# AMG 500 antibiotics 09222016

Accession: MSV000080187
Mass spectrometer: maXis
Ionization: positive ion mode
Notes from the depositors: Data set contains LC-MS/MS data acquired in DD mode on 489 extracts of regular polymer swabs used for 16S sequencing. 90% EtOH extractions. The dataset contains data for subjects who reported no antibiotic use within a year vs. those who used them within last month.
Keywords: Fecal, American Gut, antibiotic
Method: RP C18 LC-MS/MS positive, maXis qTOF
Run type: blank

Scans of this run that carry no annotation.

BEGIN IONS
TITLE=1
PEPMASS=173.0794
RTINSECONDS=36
83.049 97
84.960 999
100.946 177
103.079 129
103.128 64
114.971 103
126.949 81
131.928 113
131.950 106
142.969 110
146.959 122
149.962 93
162.004 61
167.949 71
173.079 422
END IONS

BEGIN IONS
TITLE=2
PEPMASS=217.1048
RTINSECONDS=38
109.104 148
113.048 117
153.963 136
198.188 109
199.162 97
217.106 999
END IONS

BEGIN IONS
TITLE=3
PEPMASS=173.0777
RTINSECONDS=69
84.959 999
99.046 157
102.975 165
108.913 115
120.986 130
124.961 111
125.003 149
125.979 115
129.988 77
130.937 111
132.001 172
142.969 61
143.997 199
144.959 115
148.000 122
150.010 122
154.918 54
173.076 348
END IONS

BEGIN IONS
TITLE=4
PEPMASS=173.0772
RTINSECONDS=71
84.938 147
84.961 415
85.102 112
102.946 107
116.982 112
120.980 67
122.028 138
125.985 553
126.970 98
138.986 223
143.990 62
146.997 259
150.021 205
156.973 116
167.947 125
173.076 999
END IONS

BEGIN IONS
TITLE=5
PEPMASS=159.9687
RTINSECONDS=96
84.960 97
88.961 97
97.969 501
99.947 126
108.051 36
113.092 84
113.965 999
114.975 220
118.939 278
125.003 126
128.952 398
129.947 91
131.975 246
133.977 107
135.947 120
135.982 58
136.950 103
141.960 246
153.958 91
154.967 123
159.968 595
END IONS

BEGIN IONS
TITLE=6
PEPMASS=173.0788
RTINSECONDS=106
84.959 999
102.970 84
120.978 61
125.987 89
131.931 110
143.992 292
144.981 70
149.941 82
150.014 281
161.999 124
166.985 63
173.076 543
END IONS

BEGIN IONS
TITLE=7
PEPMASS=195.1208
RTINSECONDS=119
89.053 311
133.085 851
135.042 999
146.024 655
148.976 590
166.986 753
175.940 721
188.946 688
193.057 524
END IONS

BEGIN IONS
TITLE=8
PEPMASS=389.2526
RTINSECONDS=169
93.069 56
133.097 85
148.018 83
217.197 88
226.061 56
242.933 67
294.883 83
304.060 67
321.870 34
343.827 47
346.025 61
354.330 65
376.948 61
387.085 58
387.237 382
389.251 999
END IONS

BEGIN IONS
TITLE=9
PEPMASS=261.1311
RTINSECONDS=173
95.081 89
96.876 48
259.116 149
261.131 999
END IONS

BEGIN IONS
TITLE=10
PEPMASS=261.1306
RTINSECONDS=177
178.035 118
202.142 51
225.091 92
234.965 82
242.157 82
259.119 72
261.132 999
END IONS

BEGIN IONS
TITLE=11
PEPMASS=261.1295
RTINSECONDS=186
83.021 679
85.030 433
117.071 490
125.031 660
183.914 999
191.985 528
229.957 509
244.165 547
259.202 697
END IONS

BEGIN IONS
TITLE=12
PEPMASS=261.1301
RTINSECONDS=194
83.086 87
167.013 66
179.022 71
180.009 73
219.095 97
259.115 115
261.130 999
END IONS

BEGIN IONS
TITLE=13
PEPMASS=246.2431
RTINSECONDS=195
124.088 89
246.242 999
END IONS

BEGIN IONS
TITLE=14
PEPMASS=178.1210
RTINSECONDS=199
87.045 137
92.056 128
128.946 146
154.937 150
178.125 999
END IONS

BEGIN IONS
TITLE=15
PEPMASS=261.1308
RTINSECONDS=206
149.937 79
168.140 118
199.033 122
234.078 147
244.170 93
249.922 90
261.132 999
END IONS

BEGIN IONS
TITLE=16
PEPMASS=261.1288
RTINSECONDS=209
85.081 83
190.873 37
202.122 148
208.965 58
213.962 101
229.150 117
242.782 126
259.129 141
261.131 999
END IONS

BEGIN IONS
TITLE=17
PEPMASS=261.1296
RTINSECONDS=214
155.973 128
159.041 114
213.964 125
237.021 100
259.116 153
259.259 93
261.129 999
END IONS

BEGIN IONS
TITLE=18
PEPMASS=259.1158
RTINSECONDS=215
97.063 40
111.983 129
145.029 110
207.175 98
217.100 126
234.921 74
240.268 245
245.762 49
248.935 80
253.055 89
253.904 64
254.877 52
259.113 999
END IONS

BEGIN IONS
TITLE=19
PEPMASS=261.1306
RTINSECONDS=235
95.087 141
125.063 122
133.924 130
196.968 141
240.905 100
259.115 185
261.131 999
END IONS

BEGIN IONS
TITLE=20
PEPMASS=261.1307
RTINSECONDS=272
95.084 99
236.937 73
259.112 194
261.129 999
END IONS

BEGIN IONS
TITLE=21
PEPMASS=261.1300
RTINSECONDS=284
189.861 147
231.898 102
261.133 999
END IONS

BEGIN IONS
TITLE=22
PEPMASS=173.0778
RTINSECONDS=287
87.049 88
120.021 82
126.089 93
140.956 68
149.824 34
149.946 136
167.953 91
168.992 133
173.078 999
END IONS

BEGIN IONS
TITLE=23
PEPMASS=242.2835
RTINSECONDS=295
99.115 256
135.092 103
139.146 119
201.190 234
225.094 92
242.286 999
END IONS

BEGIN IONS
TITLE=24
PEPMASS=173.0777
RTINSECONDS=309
130.968 102
155.107 41
173.077 999
END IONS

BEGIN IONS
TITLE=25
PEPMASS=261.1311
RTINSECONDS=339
117.956 93
220.912 123
236.888 127
254.965 179
256.888 130
261.132 999
END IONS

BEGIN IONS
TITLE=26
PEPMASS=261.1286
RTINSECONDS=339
95.083 179
149.129 99
238.883 129
261.130 999
END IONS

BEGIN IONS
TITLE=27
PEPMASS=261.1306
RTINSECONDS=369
111.116 112
259.119 67
261.132 999
END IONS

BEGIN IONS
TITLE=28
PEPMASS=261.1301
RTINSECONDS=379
80.948 372
163.089 677
241.854 372
243.921 406
259.112 999
END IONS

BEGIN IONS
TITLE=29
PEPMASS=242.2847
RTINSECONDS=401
240.590 71
242.284 999
END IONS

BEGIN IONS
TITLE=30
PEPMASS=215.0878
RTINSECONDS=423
105.041 87
162.100 84
215.089 999
END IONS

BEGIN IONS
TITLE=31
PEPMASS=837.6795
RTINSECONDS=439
81.069 7
115.074 8
155.132 8
169.132 7
174.984 6
214.134 8
233.189 8
235.145 6
246.922 14
248.141 8
261.146 7
291.951 6
310.962 5
311.293 38
312.297 49
313.278 13
346.208 5
360.236 7
362.215 6
368.261 6
381.300 6
527.413 6
535.031 6
652.391 5
662.172 5
680.603 5
808.029 5
833.716 8
834.794 5
835.660 6
837.683 999
END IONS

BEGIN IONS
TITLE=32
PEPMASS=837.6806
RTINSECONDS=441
84.089 5
129.017 5
145.060 7
166.138 8
173.134 5
175.132 8
181.101 5
184.040 6
184.888 6
227.134 8
247.929 5
255.215 5
266.160 6
283.258 7
285.282 11
288.185 7
291.220 9
311.294 48
312.302 14
313.309 7
346.226 9
355.947 6
509.373 5
527.389 8
584.881 5
679.480 8
764.745 5
808.006 5
808.115 6
810.892 5
826.758 5
833.733 9
835.321 6
835.557 6
835.616 6
837.680 999
END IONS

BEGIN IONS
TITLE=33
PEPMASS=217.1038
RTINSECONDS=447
115.074 999
148.121 874
END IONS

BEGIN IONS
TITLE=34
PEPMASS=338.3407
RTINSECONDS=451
83.085 273
97.100 177
111.100 112
114.089 151
121.103 108
123.113 112
125.094 270
135.118 89
136.119 112
177.163 108
195.183 191
205.895 92
209.186 95
212.200 128
236.878 66
240.228 59
272.870 112
303.306 138
308.907 135
321.319 210
336.183 79
336.242 135
338.339 999
END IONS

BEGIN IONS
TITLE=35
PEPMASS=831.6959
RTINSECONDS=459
264.270 48
283.262 717
284.266 113
311.294 999
312.297 177
829.595 22
END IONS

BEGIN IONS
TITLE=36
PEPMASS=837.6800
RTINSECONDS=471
283.262 32
284.265 32
285.269 12
311.295 62
312.298 65
313.301 19
833.723 15
834.735 10
837.679 999
END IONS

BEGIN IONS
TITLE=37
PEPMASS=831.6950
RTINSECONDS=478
264.270 35
283.263 999
284.267 181
285.269 20
311.294 997
312.298 198
313.300 21
810.683 20
END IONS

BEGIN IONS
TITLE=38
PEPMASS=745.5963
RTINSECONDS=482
89.060 10
109.104 7
117.091 41
121.104 9
123.119 9
171.115 10
173.130 11
175.132 22
184.073 11
255.223 12
275.170 8
279.230 7
297.277 8
299.055 11
309.273 8
310.278 24
314.196 10
339.290 18
380.248 8
387.104 8
438.337 11
480.312 9
591.504 10
594.181 12
603.521 31
604.560 23
606.560 8
614.449 7
659.466 9
669.960 9
707.470 11
723.614 10
741.634 8
743.555 25
744.040 17
745.593 999
END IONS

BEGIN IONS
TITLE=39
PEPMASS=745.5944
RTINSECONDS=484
100.075 6
109.104 11
115.108 15
117.088 9
167.134 11
175.136 9
183.081 7
189.010 6
231.196 9
240.127 7
282.271 6
299.062 9
308.309 7
310.279 25
311.291 24
346.843 7
406.334 10
406.380 7
411.273 15
413.257 9
438.100 6
488.958 8
597.619 10
610.247 8
649.494 7
665.565 7
701.607 7
718.316 7
742.648 10
744.041 12
745.594 999
END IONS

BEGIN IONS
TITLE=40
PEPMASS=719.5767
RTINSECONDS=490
95.084 8
115.077 13
115.115 9
117.091 35
135.096 13
146.115 9
233.038 7
255.238 29
283.258 8
284.272 16
309.280 357
310.285 35
311.296 15
323.302 12
338.249 7
399.351 7
537.548 8
577.540 11
578.519 12
717.638 9
719.580 999
END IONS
